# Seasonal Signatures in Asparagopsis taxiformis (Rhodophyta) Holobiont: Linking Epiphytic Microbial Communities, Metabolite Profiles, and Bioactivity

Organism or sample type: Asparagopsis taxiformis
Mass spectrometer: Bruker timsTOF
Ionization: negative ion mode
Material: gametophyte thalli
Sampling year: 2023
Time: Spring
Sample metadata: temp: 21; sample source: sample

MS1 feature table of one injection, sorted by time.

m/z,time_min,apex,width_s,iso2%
292.892,10.84,2.2e3,8,-
669.604,10.84,2.1e3,53,-
121.030,10.84,2.0e3,56,-
938.400,10.84,1.6e3,9,-
671.296,10.84,1.6e3,37,-
171.103,10.84,1.5e3,69,-
936.404,10.84,1.5e3,9,-
779.517,10.84,1.5e3,17,-
538.397,10.84,1.4e3,8,-
677.277,10.84,1.4e3,8,-
597.368,10.87,4.3e3,77,25
221.067,10.87,4.2e3,75,-
761.577,10.87,4.2e3,66,-
621.437,10.87,4.1e3,8,-
501.417,10.87,3.9e3,63,-
743.448,10.87,3.6e3,8,-
1175.774,10.87,3.5e3,19,-
659.293,10.87,3.4e3,17,-
718.611,10.87,3.0e3,21,-
365.219,10.87,2.9e3,53,-
935.414,10.87,2.5e3,9,-
719.617,10.87,2.3e3,9,-
718.575,10.87,2.3e3,17,-
850.504,10.87,2.1e3,55,-
585.360,10.87,2.1e3,92,-
719.144,10.87,2.0e3,11,-
925.385,10.87,2.0e3,11,-
531.373,10.87,1.9e3,71,-
718.965,10.87,1.8e3,9,-
719.177,10.87,1.8e3,9,-
421.149,10.87,1.8e3,92,-
320.998,10.87,1.8e3,8,-
719.711,10.87,1.8e3,9,-
468.234,10.87,1.6e3,48,-
962.424,10.87,1.6e3,18,-
719.036,10.87,1.6e3,11,-
725.403,10.87,1.5e3,8,-
657.335,10.87,1.5e3,47,-
678.279,10.87,1.4e3,13,-
1173.758,10.87,1.3e3,9,-
655.512,10.87,1.2e3,9,-
695.391,10.90,4.4e3,9,-
791.349,10.90,4.2e3,13,-
793.347,10.90,4.2e3,13,-
479.305,10.90,4.1e3,55,68
719.549,10.90,4.0e3,26,-
763.513,10.90,3.6e3,11,49
949.430,10.90,3.5e3,11,-
717.611,10.90,3.1e3,72,-
679.449,10.90,3.1e3,52,-
721.498,10.90,2.9e3,37,107
515.282,10.90,2.7e3,90,-
611.383,10.90,2.7e3,57,-
367.162,10.90,2.5e3,76,-
773.633,10.90,2.5e3,51,-
605.446,10.90,2.5e3,57,-
555.310,10.90,2.5e3,104,-
383.175,10.90,2.4e3,64,-
735.527,10.90,2.3e3,79,-
719.102,10.90,1.9e3,9,-
1022.443,10.90,1.9e3,22,-
998.399,10.90,1.9e3,17,-
582.358,10.90,1.8e3,68,-
755.423,10.90,1.8e3,38,-
779.572,10.90,1.8e3,40,-
174.077,10.90,1.7e3,46,-
540.328,10.90,1.7e3,45,-
253.093,10.90,1.7e3,56,-
839.588,10.90,1.7e3,21,-
625.398,10.90,1.6e3,49,-
727.535,10.90,1.6e3,8,-
103.004,10.90,1.6e3,22,-
771.443,10.90,1.5e3,13,-
406.289,10.90,1.4e3,9,-
556.269,10.90,1.4e3,21,-
747.543,10.90,1.3e3,28,-
1119.715,10.93,4.1e3,8,-
491.374,10.93,3.3e3,9,-
815.588,10.93,3.1e3,49,-
724.456,10.93,2.6e3,95,-
755.527,10.93,2.5e3,35,-
550.385,10.93,2.4e3,79,-
710.264,10.93,2.0e3,26,-
477.387,10.93,1.9e3,65,-
569.283,10.93,1.9e3,50,-
433.263,10.93,1.7e3,50,-
645.513,10.93,1.5e3,45,-
539.390,10.93,1.5e3,11,-
665.536,10.93,1.4e3,76,-
651.520,10.93,1.3e3,17,-
359.263,10.93,1.2e3,18,-
403.325,10.97,3.5e3,101,-
835.557,10.97,3.5e3,9,-
709.490,10.97,3.4e3,27,-
821.543,10.97,3.2e3,20,49
443.141,10.97,2.5e3,82,-
621.482,10.97,2.1e3,74,-
114.949,10.97,2.0e3,43,-
969.608,10.97,1.8e3,7,-
1008.427,10.97,1.3e3,15,-
367.358,10.97,1.3e3,21,-
845.637,11.00,2.8e3,48,-
1191.770,11.00,2.2e3,11,-
765.555,11.00,1.5e3,27,-
614.358,11.00,1.3e3,9,-
539.326,11.03,3.8e3,57,-
762.579,11.03,2.7e3,67,-
363.185,11.03,2.5e3,112,-
731.628,11.03,2.1e3,49,-
290.776,11.03,1.7e3,35,-
101.924,11.03,1.5e3,11,-
526.313,11.03,1.3e3,9,-
683.422,11.03,1.2e3,13,-
115.921,11.06,4.2e3,62,-
723.454,11.06,4.0e3,86,-
425.363,11.06,2.6e3,14,-
279.813,11.06,1.9e3,47,-
502.419,11.06,1.7e3,57,-
455.271,11.06,1.7e3,48,-
717.572,11.06,1.4e3,33,-
277.183,11.06,1.2e3,16,-
788.673,11.09,3.5e3,64,-
709.408,11.09,3.5e3,12,-
485.271,11.09,3.2e3,75,-
311.117,11.09,2.3e3,78,-
198.840,11.09,1.4e3,48,-
174.841,11.11,4.4e3,56,-
100.926,11.11,4.2e3,42,-
187.877,11.11,3.8e3,46,-
419.151,11.11,3.0e3,115,-
101.934,11.11,2.7e3,70,-
199.170,11.11,2.1e3,67,-
332.728,11.11,1.9e3,30,-
749.543,11.11,1.8e3,46,-
127.001,11.14,2.3e3,62,-
591.430,11.14,1.8e3,58,-
154.947,11.16,3.5e3,81,-
575.431,11.16,3.3e3,11,-
659.430,11.16,1.9e3,5,-
801.454,11.18,2.4e3,8,-
292.892,11.18,1.5e3,10,-
320.999,11.18,1.4e3,9,-
354.346,11.20,2.0e3,6,-
658.279,11.22,2.0e3,13,-
144.965,11.22,2.0e3,409,-
486.273,11.22,1.2e3,8,-
483.324,11.24,4.7e3,5,-
473.295,11.24,3.0e3,5,-
328.286,11.24,1.5e3,5,-
313.078,11.24,1.5e3,16,-
959.494,11.24,1.3e3,8,-
678.360,11.26,3.9e3,13,-
692.376,11.26,2.4e3,12,-
422.327,11.28,2.4e3,5,-
476.276,11.31,4.1e3,10,-
326.270,11.31,3.1e3,9,-
556.301,11.31,2.7e3,9,-
973.511,11.31,1.4e3,11,-
496.282,11.33,2.9e3,10,-
701.544,11.33,2.4e3,6,-
391.021,11.33,2.3e3,9,-
680.318,11.33,2.0e3,15,-
332.296,11.33,1.9e3,6,-
405.037,11.33,1.9e3,9,-
687.505,11.33,1.6e3,5,-
671.427,11.35,2.4e3,14,-
491.374,11.41,2.7e3,7,-
505.390,11.43,3.7e3,8,-
445.368,11.43,2.7e3,7,-
437.319,11.43,2.6e3,7,-
720.295,11.48,2.1e3,5,-
507.406,11.48,1.8e3,4,-
316.889,11.57,1.5e3,5,-
376.856,11.59,1.9e3,13,-
411.257,11.59,1.2e3,8,-
237.916,11.61,3.0e3,19,-
174.954,11.61,1.9e3,12,-
234.921,11.61,1.9e3,18,-
176.885,11.61,1.7e3,13,-
239.912,11.63,2.0e3,16,-
217.854,11.63,1.6e3,36,-
199.897,11.63,1.6e3,29,-
201.893,11.65,3.6e3,12,-
320.881,11.65,3.3e3,12,-
100.968,11.65,3.1e3,15,-
119.925,11.65,3.0e3,12,-
176.950,11.65,2.8e3,22,-
378.852,11.65,2.6e3,14,-
202.891,11.65,1.8e3,8,-
132.900,11.67,4.4e3,20,-
240.908,11.67,3.9e3,20,-
174.887,11.67,3.8e3,24,-
256.847,11.67,3.4e3,18,-
511.182,11.67,2.6e3,15,-
360.839,11.67,2.0e3,7,-
420.972,11.67,2.0e3,10,-
300.875,11.67,1.8e3,11,-
156.944,11.67,1.8e3,17,-
438.818,11.67,1.8e3,10,-
382.842,11.67,1.7e3,11,-
279.871,11.67,1.7e3,11,-
380.847,11.67,1.5e3,10,-
242.904,11.67,1.2e3,5,-
416.815,11.70,3.5e3,15,-
137.892,11.70,3.3e3,22,-
298.879,11.70,2.7e3,11,-
418.811,11.70,2.7e3,12,-
417.814,11.70,1.8e3,10,-
384.836,11.70,1.7e3,8,-
358.845,11.70,1.6e3,9,-
178.845,11.72,3.2e3,11,-
436.821,11.72,3.0e3,14,-
180.842,11.72,2.7e3,12,-
356.848,11.72,2.3e3,27,-
280.868,11.72,1.4e3,8,-
160.935,11.76,1.6e3,10,-
134.973,11.77,2.0e3,17,-
354.854,11.79,3.4e3,23,-
196.869,11.79,2.6e3,17,-
156.955,11.81,1.4e3,5,-
274.880,11.83,4.5e3,17,-
119.947,11.86,1.6e3,8,-
410.822,11.88,1.4e3,5,-
180.926,11.90,2.2e3,21,-
429.213,11.90,1.9e3,15,-
288.889,11.90,1.3e3,15,-
118.952,11.92,3.0e3,19,-
248.895,11.92,2.1e3,12,-
188.905,11.92,1.6e3,28,-
392.855,11.94,3.3e3,30,-
458.827,11.94,2.4e3,42,-
116.972,11.94,1.9e3,17,-
286.891,11.95,4.0e3,19,-
394.852,11.95,1.9e3,18,-
178.903,11.97,3.9e3,54,-
138.911,12.01,4.1e3,57,-
237.871,12.01,1.8e3,15,-
498.819,12.01,1.6e3,16,-
159.894,12.01,1.4e3,8,-
390.832,12.03,3.7e3,36,-
162.894,12.03,2.0e3,22,-
238.870,12.03,1.8e3,17,-
215.838,12.03,1.4e3,27,-
156.921,12.05,2.5e3,65,-
240.871,12.05,2.4e3,17,-
368.849,12.05,1.3e3,27,-
423.819,12.05,1.2e3,15,-
234.872,12.07,1.7e3,17,-
456.804,12.09,3.5e3,33,-
216.934,12.09,2.4e3,16,-
562.768,12.09,1.6e3,21,-
562.800,12.11,2.2e3,34,-
540.821,12.11,2.0e3,41,-
322.898,12.11,1.8e3,13,-
160.893,12.11,1.5e3,10,-
375.870,12.13,1.9e3,31,-
534.822,12.13,1.7e3,11,-
468.854,12.13,1.3e3,13,-
350.840,12.15,3.4e3,43,-
456.835,12.15,3.3e3,37,-
246.943,12.15,2.0e3,50,-
166.957,12.15,1.8e3,45,-
172.843,12.15,1.5e3,55,-
381.878,12.15,1.4e3,9,-
824.725,12.16,3.5e3,28,-
428.861,12.16,2.5e3,21,-
373.886,12.16,1.6e3,16,-
628.771,12.16,1.4e3,29,-
140.978,12.18,3.7e3,53,-
384.876,12.18,2.8e3,20,-
362.891,12.18,1.9e3,17,-
204.971,12.18,1.8e3,118,-
428.837,12.18,1.6e3,27,-
350.870,12.20,3.7e3,57,-
376.907,12.20,3.1e3,42,-
718.762,12.20,2.9e3,25,-
434.854,12.20,2.6e3,61,-
640.783,12.20,2.0e3,25,-
395.851,12.20,2.0e3,24,-
496.796,12.20,2.0e3,33,-
685.777,12.20,1.5e3,14,-
256.927,12.20,1.3e3,7,-
840.698,12.20,1.2e3,8,-
652.790,12.20,1.1e3,15,-
284.868,12.21,4.0e3,42,-
665.780,12.21,2.2e3,20,-
646.788,12.21,1.2e3,17,-
375.855,12.23,3.0e3,30,-
192.911,12.23,2.6e3,59,-
579.812,12.23,2.3e3,24,-
632.794,12.23,2.0e3,19,-
580.813,12.23,1.8e3,33,-
559.816,12.23,1.7e3,19,-
414.865,12.23,1.4e3,8,-
620.786,12.23,1.2e3,13,-
522.806,12.25,2.3e3,38,-
408.856,12.25,2.0e3,29,-
673.767,12.25,1.4e3,6,-
564.793,12.25,1.2e3,6,-
626.792,12.25,1.2e3,9,-
162.960,12.27,3.8e3,59,-
270.943,12.27,2.8e3,72,-
401.871,12.27,2.6e3,31,-
482.871,12.27,2.1e3,28,-
930.689,12.27,1.5e3,18,-
534.818,12.27,1.3e3,12,-
364.878,12.27,1.1e3,4,-
416.842,12.28,4.2e3,45,-
416.899,12.28,2.8e3,34,-
417.861,12.28,2.1e3,38,-
310.878,12.30,3.2e3,50,-
310.935,12.30,2.2e3,60,-
355.874,12.30,1.5e3,21,-
184.968,12.32,1.8e3,24,-
474.848,12.32,1.6e3,38,-
436.843,12.35,2.0e3,39,-
348.889,12.37,1.4e3,8,-
134.973,12.39,1.6e3,41,-
364.876,12.39,1.3e3,19,-
670.758,12.39,1.3e3,12,-
476.836,12.40,1.5e3,20,-
142.997,12.45,1.2e3,8,-
370.873,12.47,2.1e3,41,-
564.792,12.47,1.4e3,21,-
273.883,12.54,1.3e3,30,-
330.881,12.57,2.3e3,34,-
500.816,12.64,1.1e3,9,-
264.909,12.75,2.2e3,81,-
255.233,12.75,1.5e3,22,-
347.886,12.76,1.4e3,6,-
142.996,12.78,1.3e3,13,-
224.916,12.83,1.9e3,70,-
154.948,13.00,1.5e3,43,-
306.897,13.02,1.3e3,12,-
172.843,13.19,1.2e3,7,-
255.233,13.24,1.8e3,57,-
142.996,13.26,2.0e3,23,-
217.003,13.33,3.8e3,42,-
370.873,13.40,1.7e3,8,-
456.835,13.40,1.1e3,6,-
434.846,13.48,3.0e3,46,-
311.892,13.52,1.4e3,15,-
328.880,13.53,4.6e3,56,-
394.851,13.55,4.2e3,52,-
288.887,13.55,2.7e3,58,-
156.943,13.55,1.9e3,63,-
291.897,13.55,1.6e3,16,-
416.842,13.57,2.5e3,62,-
506.832,13.57,2.5e3,45,-
344.878,13.59,1.8e3,13,-
306.898,13.59,1.8e3,40,-
347.887,13.59,1.4e3,13,-
500.815,13.60,2.1e3,61,-
364.874,13.62,1.7e3,10,-
612.797,13.62,1.5e3,5,-
416.900,13.62,1.5e3,13,-
440.860,13.64,4.2e3,33,-
162.960,13.64,3.4e3,48,-
456.835,13.64,1.7e3,28,-
262.908,13.64,1.6e3,34,-
144.965,13.66,4.3e3,14,-
204.913,13.66,3.7e3,49,-
244.906,13.66,2.5e3,54,-
246.943,13.66,1.4e3,34,-
540.812,13.66,1.2e3,10,-
299.045,13.70,3.7e3,12,-
166.957,13.70,1.7e3,39,-
184.968,13.70,1.4e3,12,-
339.003,13.72,2.5e3,10,-
407.016,13.72,2.3e3,9,-
512.981,13.72,1.9e3,9,-
447.008,13.72,1.8e3,5,-
341.045,13.72,1.6e3,6,-
315.158,13.74,4.2e3,6,-
118.951,13.79,1.3e3,19,-
350.839,13.80,1.9e3,35,-
161.100,13.84,1.7e3,11,-
284.867,13.85,2.3e3,46,-
390.832,13.85,1.4e3,31,-
170.845,13.85,1.1e3,13,-
244.875,13.92,4.6e3,45,-
292.192,13.94,4.6e3,6,-
392.855,13.96,1.8e3,22,-
226.830,13.96,1.5e3,27,-
291.200,13.98,4.4e3,7,-
206.155,13.98,3.1e3,6,-
352.863,14.00,2.5e3,50,-
311.169,14.02,3.1e3,4,-
305.216,14.03,3.6e3,7,-
178.903,14.07,4.0e3,43,-
325.184,14.07,3.6e3,5,-
286.891,14.14,2.4e3,40,-
339.200,14.15,3.7e3,6,-
274.182,14.19,2.3e3,5,-
170.845,14.19,1.4e3,12,-
473.283,14.22,3.1e3,5,-
116.972,14.22,1.8e3,14,-
299.045,14.29,1.3e3,5,-
199.170,14.31,3.0e3,5,-
419.152,14.34,2.8e3,20,-
